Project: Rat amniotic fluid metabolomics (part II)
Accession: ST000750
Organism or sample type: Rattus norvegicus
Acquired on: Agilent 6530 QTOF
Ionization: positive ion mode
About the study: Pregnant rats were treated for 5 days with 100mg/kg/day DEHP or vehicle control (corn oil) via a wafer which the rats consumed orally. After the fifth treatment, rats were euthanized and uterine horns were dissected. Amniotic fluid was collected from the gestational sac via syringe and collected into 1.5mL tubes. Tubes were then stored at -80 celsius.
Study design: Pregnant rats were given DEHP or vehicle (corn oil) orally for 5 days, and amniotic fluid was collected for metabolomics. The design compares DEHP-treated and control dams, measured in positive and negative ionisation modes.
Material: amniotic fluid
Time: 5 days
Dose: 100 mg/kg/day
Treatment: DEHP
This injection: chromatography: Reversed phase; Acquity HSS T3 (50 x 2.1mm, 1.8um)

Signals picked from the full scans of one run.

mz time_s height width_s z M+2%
110.009 30 8.2e5 3 1 14
151.035 30 3.8e5 3 1 15
146.165 30 2.7e5 6 - -
223.989 30 4.9e4 3 - -
224.990 30 1.5e4 3 - -
225.988 30 1.5e4 3 - -
129.138 31 1.7e4 6 - -
147.113 31 5.0e5 2 1 -
203.223 31 1.5e5 3 1 -
130.086 31 1.0e5 2 1 -
133.097 31 3.7e4 2 - -
116.071 31 1.6e4 2 - -
84.081 31 1.1e4 2 - -
204.957 32 1.1e4 3 - -
373.044 32 1.1e4 3 - -
408.919 32 1.5e4 3 - -
226.951 33 4.3e5 2 1 1
90.977 33 1.7e5 3 - -
158.964 33 1.3e5 3 1 -
327.052 33 9.7e4 3 1 -
430.915 33 8.0e4 2 - -
169.093 33 7.4e4 4 - -
362.927 33 7.2e4 2 1 -
498.902 33 4.2e4 2 - -
531.014 33 3.5e4 2 - -
463.027 33 3.3e4 2 1 -
702.865 33 3.1e4 2 - -
242.925 33 2.8e4 3 - -
294.939 33 2.5e4 3 - -
770.852 33 2.4e4 2 - -
395.039 33 2.3e4 2 - -
666.988 33 1.7e4 2 - -
734.975 33 1.4e4 2 - -
164.920 33 1.3e4 2 - -
177.061 33 1.1e4 3 - -
191.077 34 1.2e5 3 1 -
218.921 34 4.4e4 2 - -
427.152 34 4.3e4 2 1 -
359.164 34 1.7e4 2 - -
495.137 34 1.1e4 3 - -
221.164 38 1.6e5 2 1 -
193.132 38 7.5e4 2 - -
292.176 38 6.3e4 2 1 -
104.087 38 4.7e4 2 1 -
260.989 38 3.5e4 2 - -
306.192 38 2.7e4 2 - -
318.947 38 1.9e4 2 - -
196.842 38 1.7e4 2 - -
376.908 38 1.2e4 2 - -
262.986 38 1.2e4 3 - -
378.905 38 1.2e4 3 - -
320.946 38 1.1e4 2 - -
263.053 38 1.1e4 3 - -
61.023 38 4.0e5 2 1 -
118.066 38 3.0e5 3 1 -
257.125 38 1.0e5 2 - -
121.051 38 4.7e4 2 1 -
235.143 38 1.1e4 2 - -
279.168 38 1.1e4 3 - -
249.134 39 9.4e4 2 1 -
154.037 39 7.9e4 2 - -
320.207 39 5.2e4 2 - -
136.027 39 2.7e4 3 - -
90.036 39 2.0e4 3 - -
132.056 39 4.7e5 2 1 1
360.241 40 1.1e4 3 - -
162.107 43 2.0e4 6 - -
258.976 43 1.4e4 3 - -
215.012 44 2.6e5 3 1 2
236.992 44 6.7e4 4 1 -
175.115 44 4.3e4 10 1 -
451.003 44 1.8e4 3 1 -
429.021 44 1.7e4 3 - -
472.986 44 1.1e4 3 1 -
120.067 44 1.1e4 6 - -
135.005 48 3.3e4 5 - -
194.023 48 1.3e4 9 - -
160.132 49 1.6e4 4 - -
136.060 50 1.4e4 5 - -
84.044 51 2.5e4 4 - -
130.051 51 2.5e5 3 1 -
152.038 51 8.8e4 2 1 -
259.092 51 1.5e4 3 1 -
174.018 51 1.2e4 3 - -
118.086 52 1.6e6 5 1 -
72.081 52 1.2e6 5 1 -
55.054 52 2.8e4 5 - -
130.084 54 6.4e4 4 1 -
148.096 54 2.1e4 5 - -
204.119 54 1.9e4 3 - -
455.189 55 4.2e4 3 1 -
112.049 55 4.0e4 4 - -
226.079 55 1.8e4 2 - -
250.079 55 1.5e4 6 - -
228.096 55 1.5e4 4 1 -
453.173 55 1.3e4 3 1 -
348.069 55 1.3e4 3 1 5
192.158 55 4.7e4 3 1 -
407.190 55 2.5e4 3 1 4
385.208 55 2.0e4 3 1 -
158.116 56 4.0e5 3 1 -
180.098 56 3.5e4 3 1 -
337.209 56 3.4e4 3 1 3
315.227 56 2.9e4 3 1 -
135.021 57 1.9e4 3 - -
150.057 57 2.2e6 4 1 5
133.030 57 3.5e5 4 1 -
104.051 57 2.0e5 4 1 4
56.049 57 1.9e4 4 - -
102.053 57 1.3e4 5 - -
174.995 58 1.5e4 13 - -
254.148 58 1.6e4 4 - -
280.137 58 1.6e4 4 - -
116.103 58 1.1e4 4 - -
154.046 59 2.2e4 4 - -
215.015 59 1.1e5 4 1 -
318.119 59 3.2e4 5 1 4
132.072 59 1.3e4 4 - -
236.996 59 1.2e4 5 1 -
258.109 59 1.1e4 4 - -
255.133 60 2.2e4 6 1 -
137.046 61 6.6e4 6 1 2
123.055 61 2.3e5 4 1 -
166.066 61 2.3e4 4 - -
159.026 62 3.4e4 8 1 -
172.039 63 4.6e4 6 - -
84.044 67 1.2e4 5 - -
129.051 67 1.3e5 12 - -
130.050 67 1.1e5 5 1 -
152.031 67 2.9e4 4 - -
154.046 71 2.7e4 5 1 -
132.070 71 1.1e4 4 - -
153.039 72 1.3e4 14 - -
141.958 72 1.1e4 27 - -
126.064 75 2.1e4 8 1 -
182.080 76 1.9e6 8 1 1
165.053 76 3.0e5 8 1 1
136.074 76 1.4e5 8 1 -
204.062 76 5.3e4 8 1 -
123.045 76 1.4e4 11 - -
147.042 76 1.1e4 8 - -
402.127 82 1.4e4 11 1 16
69.070 83 1.1e4 11 - -
132.102 88 5.9e6 13 - -
86.097 88 2.6e6 13 1 -
154.084 88 5.6e4 12 - -
432.238 88 2.8e4 9 - -
133.105 93 4.6e5 12 1 -
291.070 95 2.6e4 17 1 3
131.076 99 1.0e5 5 - -
105.529 100 1.2e4 6 - -
268.105 105 1.0e5 7 - -
154.049 105 3.2e4 9 - -
269.101 105 1.9e4 6 - -
169.051 105 1.4e4 7 - -
175.048 106 5.4e4 12 - -
153.066 106 4.9e4 11 - -
137.046 108 5.1e4 6 1 1
269.090 108 2.0e4 3 - -
443.129 108 1.1e4 4 - -
291.071 108 2.5e4 5 1 3
168.063 108 1.5e4 4 - -
162.058 110 7.7e5 6 1 5
294.156 112 1.8e4 12 - -
141.959 116 1.7e4 45 - -
279.101 120 1.4e4 7 - -
169.047 123 1.1e4 4 - -
297.102 124 1.5e4 4 1 9
247.129 127 3.0e4 8 1 -
209.092 129 1.7e5 9 1 4
192.065 130 4.8e4 9 1 -
173.078 134 2.0e4 10 1 -
367.151 135 3.5e4 9 1 4
279.101 140 1.6e4 3 1 8
247.093 147 1.8e4 4 1 -
131.015 148 4.3e4 8 1 -
210.015 148 1.1e4 7 1 -
166.052 148 7.1e6 8 1 1
120.048 148 1.5e6 8 1 -
188.033 148 1.1e5 7 1 -
149.025 148 6.3e4 8 1 2
534.165 148 4.0e4 6 1 8
103.023 148 1.5e4 8 1 -
556.147 148 1.3e4 6 1 9
369.079 148 1.1e4 7 1 -
250.003 149 1.2e4 9 1 -
122.053 158 2.9e4 2 1 -
141.954 158 1.7e4 2 - -
132.101 161 1.7e4 53 - -
265.080 164 1.0e4 8 1 -
232.154 166 4.9e4 6 1 2
311.124 168 1.5e4 4 1 -
250.093 168 1.1e4 5 1 -
141.959 172 1.7e4 152 - -
202.143 178 1.2e4 6 1 -
477.178 180 1.4e4 4 - -
483.193 196 1.5e4 12 1 -
130.038 196 1.2e4 16 - -
220.118 196 1.3e6 9 1 1
242.101 196 7.6e5 13 1 1
461.212 196 3.3e5 12 1 6
477.177 196 1.5e5 5 1 5
129.537 196 1.1e5 15 - -
239.092 196 9.6e4 8 2 -
150.050 196 6.4e4 15 2 -
258.067 196 3.5e4 15 1 4
202.108 196 1.2e4 5 1 -
157.084 204 5.0e4 5 1 -
146.117 206 1.6e4 6 - -
226.105 210 1.4e4 9 - -
217.104 213 1.3e4 7 - -
205.098 214 2.2e6 7 1 43
188.071 214 9.7e5 7 - -
189.070 214 5.0e5 6 1 1
227.080 214 6.7e4 8 1 41
207.217 214 6.0e4 3 - -
409.188 214 5.4e4 5 1 85
146.061 214 1.1e4 7 - -
204.124 215 3.0e4 7 - -
159.092 215 1.5e4 7 - -
384.116 219 1.2e4 4 1 -
139.073 223 5.6e4 5 1 -
89.531 223 1.1e4 5 - -
201.044 223 1.1e4 5 - -
157.084 226 8.8e4 6 1 -
242.101 231 1.5e4 4 1 -
220.120 232 2.7e5 4 1 1
195.113 248 1.1e4 5 1 -
210.044 258 1.3e4 9 1 -
157.083 260 1.6e4 5 - -
147.058 262 1.4e4 5 1 -
136.074 267 3.4e5 5 1 1
114.092 267 2.3e5 5 1 -
249.158 267 6.3e4 4 1 2
227.176 267 3.4e4 4 1 -
198.044 267 1.4e4 5 1 -
298.098 268 4.6e4 4 1 7
246.170 273 1.4e4 6 1 -
261.145 275 9.5e4 11 1 2
210.044 282 2.1e4 9 1 -
261.132 290 1.4e4 6 1 3
183.099 292 1.6e4 9 1 -
84.960 295 4.2e4 113 - -
172.977 301 1.2e4 97 - -
295.130 302 5.2e4 11 1 3
263.127 314 2.9e4 5 1 4
201.066 315 2.4e4 4 1 8
121.051 317 8.9e5 7 1 -
139.062 317 8.6e5 7 1 1
120.054 318 1.2e4 7 - -
138.063 319 1.4e4 8 - -
413.144 339 1.8e4 5 1 5
251.104 387 1.3e4 6 1 8
197.116 397 1.2e5 4 1 1
349.184 422 1.1e4 4 1 -
283.134 444 1.1e4 5 1 9
146.061 464 5.8e4 5 1 -
168.042 464 3.8e4 5 1 -
219.100 498 1.3e4 4 1 -
497.926 501 1.2e4 4 3 -
271.080 510 2.0e4 5 1 -
183.067 510 1.8e4 6 - -
386.636 510 2.8e4 6 1 4
329.140 511 4.5e5 5 1 3
283.134 511 2.1e5 5 1 -
311.129 511 2.0e5 5 1 4
715.274 511 1.6e5 4 1 12
285.149 511 1.1e5 5 1 3
369.132 511 1.1e5 5 1 3
712.264 511 9.5e4 4 2 -
267.139 511 7.7e4 5 1 3
539.193 511 6.7e4 5 2 -
343.155 511 4.0e4 5 1 4
239.143 511 3.0e4 6 1 -
364.176 511 2.7e4 6 1 -
203.079 511 1.7e4 8 2 -
265.123 511 1.4e4 5 1 -
366.123 511 6.8e4 6 2 -
182.565 512 7.1e4 8 1 3
234.079 512 3.3e4 8 2 -
212.085 512 1.6e4 8 - -
213.566 512 1.4e4 8 - -
387.137 512 1.3e4 6 2 -
427.091 512 1.1e4 7 - -
431.103 513 2.0e4 8 - -
331.155 535 4.0e4 5 1 4
303.159 535 2.9e4 5 1 4
235.087 535 1.8e4 5 2 -
285.149 535 1.2e4 5 1 5
371.147 535 1.0e4 4 1 -
185.115 604 3.8e4 5 1 2
229.142 614 8.8e4 5 1 1
207.159 614 1.2e4 5 1 -
229.142 623 7.9e4 5 1 -
233.079 639 1.7e4 5 1 -
179.105 639 1.3e4 5 - -
211.095 646 1.7e4 5 1 -
217.048 670 5.2e4 5 1 -
225.111 825 1.6e4 5 - -
241.142 851 1.5e4 7 1 -
268.189 870 3.1e4 6 1 3
236.163 870 2.2e4 7 - -
214.180 870 1.3e4 6 1 -
331.206 872 1.1e4 5 1 10
317.137 873 1.3e4 5 1 -
277.145 873 1.1e4 5 1 -
261.111 874 1.2e4 6 1 -
213.147 879 6.0e4 7 1 2
238.178 882 2.9e4 5 1 3
245.079 901 2.7e4 5 1 -
158.154 916 1.7e4 6 1 -
180.136 917 1.6e4 6 1 -
172.977 941 2.0e4 679 - -
167.013 945 2.5e4 412 - -
194.558 948 1.8e4 5 2 -
331.116 948 4.1e4 5 1 -
266.173 951 3.0e4 5 1 3
226.180 951 1.4e4 5 1 3
244.191 952 1.9e4 5 - -
282.205 970 1.7e5 7 1 -
250.178 970 9.6e4 7 1 2
228.196 970 9.5e4 6 1 -
274.275 1022 1.9e4 5 1 -
333.169 1039 2.7e4 5 1 -
311.187 1039 1.6e4 5 1 -
398.242 1040 1.2e4 5 1 -
153.573 1047 1.1e4 5 2 -
194.150 1054 1.2e4 6 - -
172.170 1054 3.0e4 5 1 -
239.162 1079 8.9e4 5 1 2
239.162 1091 4.2e4 5 1 2
337.106 1092 8.4e4 4 1 3
616.178 1098 1.1e5 5 1 9
238.112 1104 1.5e4 5 1 -
296.220 1122 2.1e4 7 1 3
220.167 1126 2.0e4 5 - -
198.185 1126 1.5e4 5 1 -
373.164 1129 1.1e4 4 1 -
249.183 1132 4.9e4 5 1 -
191.180 1132 1.9e4 5 1 -
209.190 1132 1.8e4 5 1 -
311.155 1132 1.7e4 5 1 5
144.586 1132 1.6e4 5 1 6
223.206 1132 1.6e4 5 1 -
158.998 1134 1.3e4 562 - -
519.330 1136 1.1e4 5 1 9
249.183 1147 5.7e4 5 1 -
311.155 1147 1.9e4 5 1 -
191.179 1147 1.8e4 5 1 -
209.190 1147 1.8e4 4 1 -
144.586 1147 1.7e4 4 1 5
223.206 1147 1.7e4 5 1 -
273.183 1158 1.1e4 8 1 -
331.188 1163 2.3e4 5 1 5
273.183 1172 2.4e4 5 1 -
445.332 1173 4.7e4 5 1 6
503.335 1173 4.6e4 5 1 7
565.305 1173 1.7e4 5 1 8
331.189 1177 4.7e4 5 1 4
291.196 1178 1.8e4 5 1 -
235.169 1183 2.4e4 5 1 -
179.589 1190 1.1e4 5 2 -
252.128 1192 1.1e4 6 - -
481.354 1193 3.7e5 4 1 6
503.336 1193 2.1e5 5 1 6
983.680 1193 1.1e5 4 1 21
565.306 1193 8.9e4 5 1 8
606.332 1193 4.8e4 5 1 9
126.985 1201 2.1e4 665 - -
399.179 1204 5.2e4 4 1 5
377.196 1204 1.2e4 5 1 -
249.185 1205 1.3e4 6 1 8
200.201 1223 1.0e4 4 1 -
365.138 1230 2.5e4 7 1 4
300.291 1233 2.2e4 4 1 3
355.227 1235 1.2e4 5 1 -
289.155 1236 1.7e4 4 1 -
301.142 1240 2.6e5 5 1 2
279.161 1240 3.2e4 4 1 -
149.023 1240 1.2e4 5 - -
289.155 1244 2.4e4 4 1 -
335.126 1245 8.0e4 4 1 4
301.142 1250 3.9e5 4 1 2
579.292 1250 2.3e4 3 1 8
205.086 1250 2.2e4 4 1 -
149.023 1250 1.6e4 4 - -
179.570 1250 1.0e4 4 2 -
279.159 1251 3.7e4 5 1 -
293.208 1268 1.5e4 7 1 -
143.993 1272 1.1e4 211 - -
269.210 1273 1.3e4 5 1 -
281.212 1273 1.7e4 3 - -
143.991 1281 1.2e4 8 - -
295.224 1282 1.3e4 6 1 -
269.209 1282 6.9e4 4 1 -
421.234 1286 2.5e4 3 1 5
313.235 1289 1.7e4 4 1 -
293.209 1289 1.1e4 4 1 -
315.193 1291 2.3e4 3 1 -
468.309 1294 3.8e4 4 1 4
